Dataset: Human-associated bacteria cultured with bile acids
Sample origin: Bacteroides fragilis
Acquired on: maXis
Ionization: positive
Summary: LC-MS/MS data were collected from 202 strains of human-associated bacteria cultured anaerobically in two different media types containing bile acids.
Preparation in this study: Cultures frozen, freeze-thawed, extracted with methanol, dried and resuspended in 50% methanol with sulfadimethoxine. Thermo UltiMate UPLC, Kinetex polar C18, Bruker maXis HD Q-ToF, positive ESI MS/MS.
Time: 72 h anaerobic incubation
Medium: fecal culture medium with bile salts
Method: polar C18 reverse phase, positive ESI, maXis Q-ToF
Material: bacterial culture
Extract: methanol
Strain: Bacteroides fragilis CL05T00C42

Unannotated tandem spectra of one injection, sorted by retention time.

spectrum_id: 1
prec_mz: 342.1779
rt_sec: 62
masses: [329.1922,199.1091,185.1655,127.0858,278.1503,155.0842,181.0984,180.1135,204.0347,227.1012,284.1183,84.0790,340.1455,133.0595]
heights: [999,702,515,449,427,410,369,352,328,319,305,300,248,245]

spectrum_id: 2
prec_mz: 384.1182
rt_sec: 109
masses: [252.0732,192.0322,286.1446,194.0480,120.0111,162.0783,212.1455,136.0594,184.1180,98.9860,204.0161,98.0607,261.8993,221.1329]
heights: [999,752,285,202,156,110,100,98,95,94,92,87,85,82]

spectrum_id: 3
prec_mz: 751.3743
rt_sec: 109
masses: [751.3699,380.1538,244.1666,129.1078,595.2257,469.2792,477.8846,232.8365,622.0298,526.4299,456.4889,657.9295,249.0988,610.9237]
heights: [999,458,292,195,161,150,143,140,136,134,131,127,125,125]

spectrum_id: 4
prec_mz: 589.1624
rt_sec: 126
masses: [188.0697,192.0346,136.0590,205.0955,337.1036,248.9842,132.0827,189.0745,260.0734,395.9042,120.0133,437.1360,194.0315,323.0318]
heights: [999,438,122,116,110,108,102,95,95,93,89,89,81,81]

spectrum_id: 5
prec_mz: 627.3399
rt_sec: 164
masses: [624.0318,185.1682,245.1240,136.0744,213.1599,625.0262,319.0894,623.0281,270.1221,502.2762,233.1331,199.1090,86.0955,217.1356]
heights: [999,478,430,415,331,235,207,177,159,157,152,141,139,137]

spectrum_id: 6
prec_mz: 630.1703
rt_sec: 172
masses: [303.0890,476.1192,331.1004,304.0901,325.0751,401.0685,129.0550,483.1067,85.0289,487.1260,153.0193,147.0668,219.0181,341.0426]
heights: [999,599,511,342,300,173,160,149,114,105,85,84,81,81]

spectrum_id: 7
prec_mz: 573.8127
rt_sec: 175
masses: [187.1072,116.0725,110.0724,229.1508,127.0847,344.1487,476.2178,211.1478,495.2472,458.1868,251.1476,494.2352,459.7304,205.1466]
heights: [999,837,306,284,247,227,223,219,205,186,178,174,172,166]

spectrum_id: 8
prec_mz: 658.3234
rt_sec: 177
masses: [116.0709,360.1913,227.1060,183.1123,300.0782,522.7759,618.2198,340.1326,226.1533,418.2112,536.7709,361.2249,361.1837,459.2114]
heights: [999,566,443,223,195,195,188,163,160,160,160,153,148,145]

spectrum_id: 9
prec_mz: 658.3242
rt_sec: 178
masses: [227.1040,116.0723,213.1252,129.1021,167.0808,245.1123,360.1942,340.1348,229.1554,344.1729,217.1311,484.0885,226.1583,516.2584]
heights: [999,634,218,216,214,209,209,193,188,188,172,170,168,163]

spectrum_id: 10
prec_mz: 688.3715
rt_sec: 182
masses: [169.1329,338.1348,437.2005,550.2879,409.2137,116.0709,197.1355,209.1005,568.3259,573.3092,410.2162,551.2830,470.2785,410.2509]
heights: [999,619,619,505,453,273,184,179,160,148,144,133,119,117]

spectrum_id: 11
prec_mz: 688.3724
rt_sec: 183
masses: [437.2020,169.1341,409.2100,338.1345,197.1298,438.2146,410.2174,116.0723,550.2841,339.1425,86.0977,568.3314,522.2975,170.1360]
heights: [999,868,793,711,413,381,337,274,224,176,164,156,141,127]

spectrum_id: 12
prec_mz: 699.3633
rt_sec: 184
masses: [699.3609,227.1015,579.8354,230.1136,381.0327,169.1311,509.7769,197.1286,102.0539,295.0579,628.3353,302.1851,576.5859,385.2380]
heights: [999,95,94,86,77,72,71,67,64,64,62,60,60,59]

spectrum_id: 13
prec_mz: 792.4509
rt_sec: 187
masses: [213.1246,86.0976,120.0826,227.1053,231.1244,136.0735,214.1299,326.1740,733.2942,216.1365,422.2611,197.1307,198.0943,348.8156]
heights: [999,414,302,275,261,245,226,212,201,193,182,180,177,177]

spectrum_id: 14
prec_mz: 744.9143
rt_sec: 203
masses: [229.1547,437.2033,338.1378,409.2082,169.1327,686.3945,550.2822,438.2060,607.3173,526.8163,217.1373,197.1295,410.2075,442.2692]
heights: [999,674,655,569,537,321,315,264,243,212,210,204,204,193]

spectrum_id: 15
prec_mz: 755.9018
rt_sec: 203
masses: [755.9094,699.3646,333.0633,465.0162,136.0763,120.0786,217.1340,227.1052,155.0752,731.9485,628.9475,86.0948,229.1572,557.9855]
heights: [999,831,746,698,614,566,536,530,475,463,451,433,433,427]

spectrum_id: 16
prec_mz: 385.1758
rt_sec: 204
masses: [385.1794,255.1230,257.1126,367.1572,237.1301,256.1224,264.1682,214.0841,210.1351,367.0446,306.7985,347.9265,145.0815,302.8943]
heights: [999,178,143,122,117,115,107,106,104,96,95,91,89,89]

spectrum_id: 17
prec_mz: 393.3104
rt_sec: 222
masses: [259.1691,260.1744,313.2109,215.0423,377.1742,166.0524,200.0725,358.1973,326.8522,81.0686,354.9925,149.0292,253.0323,96.0782]
heights: [999,473,200,159,150,147,143,136,126,124,121,117,109,107]

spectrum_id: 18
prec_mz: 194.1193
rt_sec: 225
masses: [135.0443,107.0504,188.9278,102.9301,118.9230,190.9631,98.9864,84.9594,141.9657,178.9155,132.0111,168.0729,149.0428,136.9304]
heights: [999,421,162,93,93,83,79,72,72,72,68,62,60,59]

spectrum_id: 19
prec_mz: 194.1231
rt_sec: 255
masses: [107.0509,135.0443,142.0689,132.9818,172.9520,150.9806,170.9153,136.0457,116.9759,116.9993,185.9338,108.0562,120.9520,92.9452]
heights: [999,946,147,145,123,108,106,102,96,92,92,84,78,74]

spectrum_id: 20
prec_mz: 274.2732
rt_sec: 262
masses: [274.2728,256.2643,88.0772,102.0918,106.0891,249.8791,207.0321,164.9200,163.0453,176.9405,204.9492,177.9625,186.9272,188.9245]
heights: [999,152,138,101,92,84,79,73,70,70,68,63,63,62]

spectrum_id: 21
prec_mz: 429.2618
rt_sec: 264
masses: [429.2586,427.2227,353.2501,293.0676,317.2207,369.0581,269.9720,320.8095,386.1830,309.0899,363.2428,359.0433,354.0856,223.1171]
heights: [999,93,76,74,60,46,43,43,42,40,40,38,36,35]

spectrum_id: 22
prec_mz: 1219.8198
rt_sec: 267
masses: [389.2687,353.2487,813.5502,371.2596,390.2718,814.5528,407.2810,335.2368,354.2481,372.2622,795.5379,815.5588]
heights: [999,630,317,304,238,144,87,86,79,68,64,53]

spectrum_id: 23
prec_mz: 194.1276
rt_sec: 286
masses: [135.0449,107.0490,118.9203,130.9491,154.9406,179.9684,192.1056,133.1021,98.0637,86.9510,107.9318,84.9611,142.9500,121.0322]
heights: [999,410,160,84,84,79,79,68,66,65,65,63,62,60]

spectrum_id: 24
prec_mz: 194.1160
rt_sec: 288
masses: [135.0449,107.0490,194.1185,136.0486,192.0326,154.9399,121.0633,107.9293,186.9385,180.9064,149.9299,84.9578,149.0282,136.0974]
heights: [999,302,145,99,91,80,77,75,70,65,64,61,61,59]

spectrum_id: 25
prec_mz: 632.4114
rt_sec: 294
masses: [355.2632,465.2516,356.2672,373.2732,447.2432,374.2774,466.2595,431.2764,483.2604,448.2436,337.2522]
heights: [999,246,245,238,187,87,82,63,58,45,41]

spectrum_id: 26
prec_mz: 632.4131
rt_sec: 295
masses: [355.2634,356.2676,465.2528,373.2712,431.2758,447.2448,374.2791,337.2502,448.2417,466.2647,135.1182,419.2598]
heights: [999,313,266,187,148,129,82,63,48,45,45,43]

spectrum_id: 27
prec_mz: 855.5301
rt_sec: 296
masses: [855.5258,465.2554,447.2450,466.2587,431.2798,448.2543,483.2676,432.2846,642.2991,355.2554,633.3813,512.6732,746.7947,487.2176]
heights: [999,665,558,244,183,167,154,93,81,75,75,74,74,72]

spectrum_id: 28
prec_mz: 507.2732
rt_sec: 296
masses: [355.2642,427.1955,409.1846,445.1920,428.1941,356.2658,369.1449,447.2411,465.2558,213.1663,407.1705,245.1545,373.2719,209.1349]
heights: [999,384,353,181,179,172,155,153,150,146,143,137,129,120]

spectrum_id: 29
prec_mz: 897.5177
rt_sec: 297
masses: [489.2354,491.2373,490.2388,453.2639,431.2751,492.2327,373.2719,355.2699,861.5562,856.5234,493.2313,561.2090,563.3179,171.1210]
heights: [999,413,234,193,154,100,80,72,57,49,45,45,45,42]

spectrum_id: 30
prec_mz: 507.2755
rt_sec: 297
masses: [355.2640,409.1799,356.2642,373.2719,411.2150,427.1920,445.2069,447.2424,411.1743,465.2464,463.2038,159.1177,283.0497,429.2022]
heights: [999,678,314,255,244,209,204,200,192,167,162,131,131,124]

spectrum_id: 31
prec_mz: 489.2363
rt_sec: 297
masses: [431.2770,465.2495,447.2368,453.2571,429.2297,80.9475,411.2154,432.2802,454.2560,466.2560,456.7464,433.2401,393.2011,355.2621]
heights: [999,724,692,633,536,340,327,266,220,220,194,192,186,182]

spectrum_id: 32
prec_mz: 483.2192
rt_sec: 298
masses: [465.2513,447.2372,355.2637,429.2325,438.7401,448.2525,313.2713,409.2008,481.2140,431.2718,427.1889,466.2552,173.0498,298.0976]
heights: [999,525,274,234,222,186,164,162,140,138,132,132,120,120]

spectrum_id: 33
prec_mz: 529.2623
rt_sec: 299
masses: [431.2766,432.2805,198.9780,465.2460,334.0202,363.1400,271.0672,466.2515,428.9432,433.2967,209.9708,353.0628,449.3004,439.3894]
heights: [999,187,156,152,129,116,114,112,110,108,102,102,100,98]

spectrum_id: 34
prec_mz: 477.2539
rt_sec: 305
masses: [449.2576,431.2429,450.2527,256.0669,352.4274,413.2327,432.2553,348.3227,457.8227,109.1028,166.9394,347.0337,255.0465,447.5083]
heights: [999,327,270,127,127,123,123,106,104,103,101,93,85,85]

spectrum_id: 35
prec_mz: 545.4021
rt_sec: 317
masses: [545.4026,154.0041,173.0973,206.9111,311.2159,342.9674,415.1981,162.8608,303.9991,386.1237,358.6707,173.0084,165.1293,255.1332]
heights: [999,98,94,79,66,66,63,62,62,61,59,57,54,54]

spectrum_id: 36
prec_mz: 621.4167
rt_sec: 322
masses: [540.0061,477.9901,558.0163,393.9739,455.9875,475.9953,415.9787,331.9566,541.0119,413.9788,290.9288,416.9634,289.9457,457.9862]
heights: [999,395,308,297,240,179,145,136,100,95,78,76,75,69]

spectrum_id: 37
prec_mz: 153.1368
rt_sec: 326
masses: [153.1390,92.9012,125.1059,111.0914,111.0271,109.9473,118.9204,90.9033,98.0833,109.0761,85.0406,96.0790]
heights: [999,191,107,94,86,82,75,73,71,67,61,53]

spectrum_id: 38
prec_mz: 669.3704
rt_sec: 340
masses: [669.3751,351.9628,110.0982,487.1446,346.0137,515.2695,667.1359,515.4293,469.9696,247.9519,528.2607,230.8882,331.8820,478.9266]
heights: [999,162,150,125,123,123,123,118,108,103,103,98,96,91]

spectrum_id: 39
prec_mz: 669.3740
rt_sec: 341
masses: [669.3715,448.2535,203.0681,457.4395,214.0067,433.1185,462.0714,170.0703,358.9908,368.3015,415.3548,372.9374,363.2917,509.7058]
heights: [999,85,80,77,76,76,76,74,71,71,70,68,67,67]

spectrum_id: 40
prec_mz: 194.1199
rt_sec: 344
masses: [135.0447,107.0508,194.1176,118.9212,92.9000,120.9672,136.0490,174.8799,151.9704,91.0570,162.8985,96.9390,178.0872,151.0667]
heights: [999,392,220,119,102,102,92,92,87,84,84,75,70,69]

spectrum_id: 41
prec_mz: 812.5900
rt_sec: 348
masses: [552.5353,553.5363,554.5375,400.8145,308.2974,528.8149,716.1558,133.9759,318.9138,624.1232,416.1795,512.2492,499.7440,152.9840]
heights: [999,394,187,92,80,77,67,62,61,61,59,51,50,47]

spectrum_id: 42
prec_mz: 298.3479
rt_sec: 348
masses: [298.3461,186.2219,254.2829,236.8744,81.0715,248.8685,254.1376,260.0543,143.9768,257.2426,209.1077,238.7833,215.9558,159.0414]
heights: [999,364,90,77,70,62,61,55,53,53,52,51,44,42]

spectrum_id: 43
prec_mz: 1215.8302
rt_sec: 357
masses: [823.5398,824.5429,825.5466,431.2569,829.5547]
heights: [999,538,173,52,41]

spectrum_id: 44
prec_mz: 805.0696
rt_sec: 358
masses: [415.2824,416.2859,433.2928,357.2795,434.2973,608.4193]
heights: [999,232,170,86,40,40]

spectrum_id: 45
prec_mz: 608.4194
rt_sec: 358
masses: [357.2805,358.2845,449.2583,431.2451,467.2671,450.2620,339.2654,394.2615,403.7707,215.1802,322.2605,415.2843,359.2788]
heights: [999,240,222,171,152,121,115,58,56,47,46,45,42]

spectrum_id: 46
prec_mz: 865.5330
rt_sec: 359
masses: [473.2415,475.2326,474.2417,437.2665,358.2838,80.9473,476.2362,449.2252,82.9472,438.2651,449.2587,357.2746,460.2859,471.1803]
heights: [999,273,191,190,164,160,152,126,121,114,114,105,103,94]

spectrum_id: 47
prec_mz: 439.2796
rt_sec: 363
masses: [439.2763,352.2503,128.0301,421.2632,353.2550,352.2164,213.0235,437.1933,105.0697,437.2587,239.0370,93.0718,209.0529,244.8734]
heights: [999,435,253,242,138,128,113,90,89,78,75,72,72,72]

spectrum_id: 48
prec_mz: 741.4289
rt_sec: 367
masses: [741.4293,184.0757,264.9389,669.3821,737.4886,185.0853,243.0436,98.9877,300.8171,96.0456,625.4038,680.3043,204.0942,357.9165]
heights: [999,107,72,62,57,53,49,46,45,42,42,42,41,40]

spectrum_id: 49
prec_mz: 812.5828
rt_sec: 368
masses: [552.5354,553.5382,554.5430,326.3019,534.5151,579.7236]
heights: [999,402,101,73,61,40]

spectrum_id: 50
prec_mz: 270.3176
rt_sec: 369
masses: [270.3158,186.2224,209.1193,254.2565,85.9396,213.9487,95.0881,177.1108,197.0030,223.8324,262.0497,100.0748,219.1256,207.9802]
heights: [999,220,49,48,47,46,43,42,35,33,33,31,29,28]

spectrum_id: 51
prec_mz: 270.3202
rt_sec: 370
masses: [270.3177,186.2223,102.1305,163.1530,188.1214,214.1483,154.9766,242.1123,237.0648,118.9478,147.0825,187.2198,180.9133,204.1265]
heights: [999,423,126,108,93,84,73,73,69,64,64,57,55,55]

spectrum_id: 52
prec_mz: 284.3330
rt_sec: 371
masses: [284.3299,171.8645,85.1008,218.0436,161.0308,256.2663,112.9560,205.0392,226.8913,245.8905,132.9280,229.9582,192.0612,197.0142]
heights: [999,127,105,101,99,93,90,86,84,75,71,67,65,65]

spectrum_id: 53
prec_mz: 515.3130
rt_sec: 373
masses: [459.2470,104.1080,313.2745,460.2520,478.3353,146.9856]
heights: [999,359,158,140,50,41]

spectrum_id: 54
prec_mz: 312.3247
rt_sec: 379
masses: [312.3251,102.0938,147.9771,123.0802,184.0724,272.9828,230.0312,93.0680,95.0881,270.0380,215.0182,296.0516,285.0440,182.0931]
heights: [999,160,127,119,115,115,103,90,88,84,82,72,57,53]

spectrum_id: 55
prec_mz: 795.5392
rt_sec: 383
masses: [795.5436,538.5202,184.0716,133.9757,539.5166,738.5247,725.0436,712.1685,631.5551,365.0084,598.2420,793.5032,667.9590,299.1106]
heights: [999,489,216,139,128,119,83,82,78,75,74,74,72,69]

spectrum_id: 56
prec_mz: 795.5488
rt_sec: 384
masses: [795.5458,538.5201,300.9765,465.2903,241.9462,356.8565,381.0341,511.0004,775.9466,204.0805,339.1516,184.0712,753.4539,343.7513]
heights: [999,535,124,101,99,88,86,85,85,83,81,79,78,74]

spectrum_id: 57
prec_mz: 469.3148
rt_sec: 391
masses: [469.3153,397.2591,325.2059,219.8874,204.0110,84.0474,425.2851,177.1614,140.8906,164.9913,236.1540,80.9412,316.1868,115.9622]
heights: [999,157,102,95,86,75,70,67,66,66,66,64,64,63]

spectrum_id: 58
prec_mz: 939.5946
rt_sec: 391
masses: [939.5922,204.0814,937.5801,305.9861,184.8961,815.5895,245.1219,639.2385,741.1149,891.4986,126.0536,774.4451,138.0550,275.1830]
heights: [999,81,37,36,32,30,29,28,28,28,27,27,26,25]

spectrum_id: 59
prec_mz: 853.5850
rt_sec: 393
masses: [853.5861,305.9800,184.0749,168.0668,264.2686,204.0899,286.9862,794.6157,670.6010,186.0836,668.5690,567.5626,396.2730,551.4993]
heights: [999,255,175,100,95,82,69,61,57,56,55,53,52,50]

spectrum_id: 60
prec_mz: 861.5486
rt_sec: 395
masses: [415.1762,527.2998,471.2402,859.5258,619.2944,204.0886,416.1703,186.0739,528.2973,472.2442,249.2576,126.0523,578.4402,858.5364]
heights: [999,655,303,271,200,166,163,144,144,142,131,129,123,118]

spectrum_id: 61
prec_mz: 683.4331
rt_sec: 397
masses: [683.4376,184.0759,539.5346,292.0782,104.1091,254.0863,345.2566,271.9170,509.2613,492.3274,357.2824,429.0845,105.8868,351.1799]
heights: [999,233,169,112,102,102,95,91,88,86,85,85,81,79]

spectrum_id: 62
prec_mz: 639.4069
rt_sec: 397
masses: [639.4096,155.0496,277.0330,460.7110,403.7855,97.0992,271.1588,219.1763,499.1953,337.0581,146.9829,349.1436,636.3799,447.2771]
heights: [999,162,152,141,135,119,119,111,111,106,103,103,103,100]

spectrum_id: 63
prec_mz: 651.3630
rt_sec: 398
masses: [651.3604,264.2659,649.4450,252.2652,283.2917,329.2499,265.2680,253.2832,648.6362,205.0829,537.8737,167.1425,236.1364,397.2710]
heights: [999,779,192,174,134,134,120,108,108,92,90,88,88,88]

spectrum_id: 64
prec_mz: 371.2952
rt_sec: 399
masses: [371.2933,95.0863,147.1172,215.1810,109.1006,133.1020,81.0708,105.0687,107.0854,161.1330,261.1882,175.1489,211.1481,163.1485]
heights: [999,780,694,559,545,457,452,450,412,399,385,342,335,323]

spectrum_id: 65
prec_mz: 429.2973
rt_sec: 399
masses: [429.2945,130.0311,174.0342,427.3347,184.8867,105.0689,153.9933,161.9079,426.2117,418.8847,158.9647,369.1490,427.2570,336.3303]
heights: [999,150,138,135,128,118,113,103,101,91,89,89,89,81]

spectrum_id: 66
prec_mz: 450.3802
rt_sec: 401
masses: [282.2802,179.0437,95.0872,104.1069,301.0233,246.9609,92.0177,336.1385,145.1223,115.9622,156.9628,114.0396,89.0078,248.0594]
heights: [999,875,552,552,514,504,476,466,457,447,438,419,409,409]

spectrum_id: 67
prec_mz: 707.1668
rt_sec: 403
masses: [184.0738,707.1705,185.0791,125.0002]
heights: [999,465,131,42]

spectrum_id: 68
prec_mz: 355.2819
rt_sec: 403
masses: [355.2817,147.1185,149.1322,91.0534,101.0429,119.0552,133.0684,215.0670,109.1001,111.0615,324.9143,93.0668,108.0944,96.9960]
heights: [999,203,157,150,142,121,115,109,104,102,100,98,98,96]

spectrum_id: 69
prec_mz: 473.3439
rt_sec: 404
masses: [473.3470,471.3054,213.0554,141.0733,184.9798,195.0094,229.0199,343.2179,90.9790,109.1032,330.2765,289.0917,209.1174,274.9874]
heights: [999,70,51,46,33,33,33,32,32,32,31,28,28,26]

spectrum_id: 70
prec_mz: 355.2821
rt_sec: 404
masses: [355.2838,133.0661,101.0421,184.0707,119.0467,200.8605,126.0182,105.0679,78.9866,117.0372,86.0975,123.1147,131.0540,248.1675]
heights: [999,144,116,97,89,89,86,83,78,76,73,73,68,68]

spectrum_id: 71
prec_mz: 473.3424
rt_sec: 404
masses: [473.3454,471.3221,190.1404,267.1563,355.1010,213.0538,148.1292,360.9354,90.9795,163.1493,219.0122,399.7888,407.1311,184.8893]
heights: [999,113,95,95,85,78,76,76,75,75,75,73,73,71]

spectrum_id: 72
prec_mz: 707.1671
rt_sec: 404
masses: [184.0741,707.1647,185.0783,186.0760,393.2146]
heights: [999,521,116,46,43]

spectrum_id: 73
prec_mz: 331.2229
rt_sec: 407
masses: [331.2237,201.8618,131.0891,202.8546,160.9734,188.0082,104.9923,137.1096,278.8734,193.0466,239.8920,191.0040,111.0804,237.8934]
heights: [999,110,107,101,99,99,97,91,91,84,82,80,72,72]

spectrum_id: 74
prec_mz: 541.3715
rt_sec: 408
masses: [541.3707,264.2678,252.2694,265.2711,282.2774,82.0636,300.2885,149.1349,469.3082,470.3180,472.2153,259.0165,284.2992,213.0539]
heights: [999,552,144,136,109,69,58,51,51,47,44,44,44,42]

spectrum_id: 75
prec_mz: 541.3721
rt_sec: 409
masses: [264.2698,541.3738,265.2718,282.2780,252.2690,256.2663,266.2788,407.2411,200.9479,79.0548,115.9193,539.3180,523.4346,415.3739]
heights: [999,250,161,109,102,90,75,69,64,61,59,57,53,51]

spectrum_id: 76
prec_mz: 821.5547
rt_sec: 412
masses: [184.0746,821.5527,566.5546,340.3181,757.5663,756.5745,817.6962,638.6207,185.0820]
heights: [999,335,161,86,61,60,55,50,42]

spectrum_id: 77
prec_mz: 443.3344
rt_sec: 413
masses: [443.3360,298.1241,416.2730,82.0719,193.0841,244.8719,273.9948,89.0601,367.3945,215.0882,351.2335,132.9920,185.9701,90.9764]
heights: [999,29,28,27,27,27,27,26,26,25,25,24,24,24]

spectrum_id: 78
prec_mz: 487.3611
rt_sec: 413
masses: [487.3613,184.8854,145.1061,445.2914,309.2024,447.2898,445.2487,267.1082,199.0206,282.1554,179.9856,80.9510,364.3300,267.0430]
heights: [999,78,55,53,51,48,47,46,41,41,40,39,39,39]

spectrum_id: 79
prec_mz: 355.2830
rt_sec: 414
masses: [355.2824,103.0191,175.0112,120.0592,78.9846,81.0024,95.0228,337.2878,101.0420,82.0729,149.0671,166.1635,90.9761,237.1688]
heights: [999,138,128,125,113,111,101,101,96,91,88,85,80,80]

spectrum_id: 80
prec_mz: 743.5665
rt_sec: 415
masses: [743.5632,184.0739,740.5533,264.2678,86.0969,741.5616,604.6033,253.2758,185.0720,683.4688,605.5541,144.0620,679.4103,204.0833]
heights: [999,368,70,47,35,26,26,24,22,22,21,17,17,16]

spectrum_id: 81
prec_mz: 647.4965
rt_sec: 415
masses: [264.2690,647.4998,335.1942,266.1736,382.3373,265.2773,226.9534,311.3017,252.2730,282.2813,267.1727,309.6735,336.1965,632.6220]
heights: [999,925,431,224,172,168,144,118,114,106,83,83,82,82]

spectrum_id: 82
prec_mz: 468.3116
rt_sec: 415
masses: [326.3130,362.2672,322.3546,468.3071,240.2313,184.0746,119.0883,166.0873,238.1924,233.1931,324.3962,123.0628,306.2796,259.1210]
heights: [999,944,850,826,684,645,519,456,401,385,385,346,346,338]

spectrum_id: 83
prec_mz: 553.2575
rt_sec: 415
masses: [553.2538,550.6286,419.1786,282.2789,551.6193,353.2730,507.3326,318.0574,97.0302,551.3653,124.9977,107.0884,193.0428,365.1648]
heights: [999,122,88,49,48,31,30,29,28,27,27,25,25,25]

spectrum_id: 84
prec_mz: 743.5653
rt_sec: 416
masses: [743.5640,184.0739,605.5493,740.5636,739.5433,186.0760,264.2654,146.1242,606.5518,204.0870,604.6052,741.5701,616.6028,586.5880]
heights: [999,124,30,30,29,14,13,13,12,11,11,11,8,8]

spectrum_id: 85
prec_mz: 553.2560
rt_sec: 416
masses: [553.2571,550.6292,551.6315,264.2716,282.2829,419.1847,420.1956,466.9041,551.3295,323.1912,551.4291,81.0716,406.2608,117.0733]
heights: [999,222,157,90,86,71,61,50,50,49,44,40,39,38]

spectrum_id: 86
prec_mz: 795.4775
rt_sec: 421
masses: [738.5510,795.4774,184.0734,739.5558,614.5459,538.5124,740.5414,286.9942,543.5126,431.3488,518.8722,535.4260,725.5513,86.0979]
heights: [999,916,590,335,179,154,126,123,114,108,100,100,99,97]
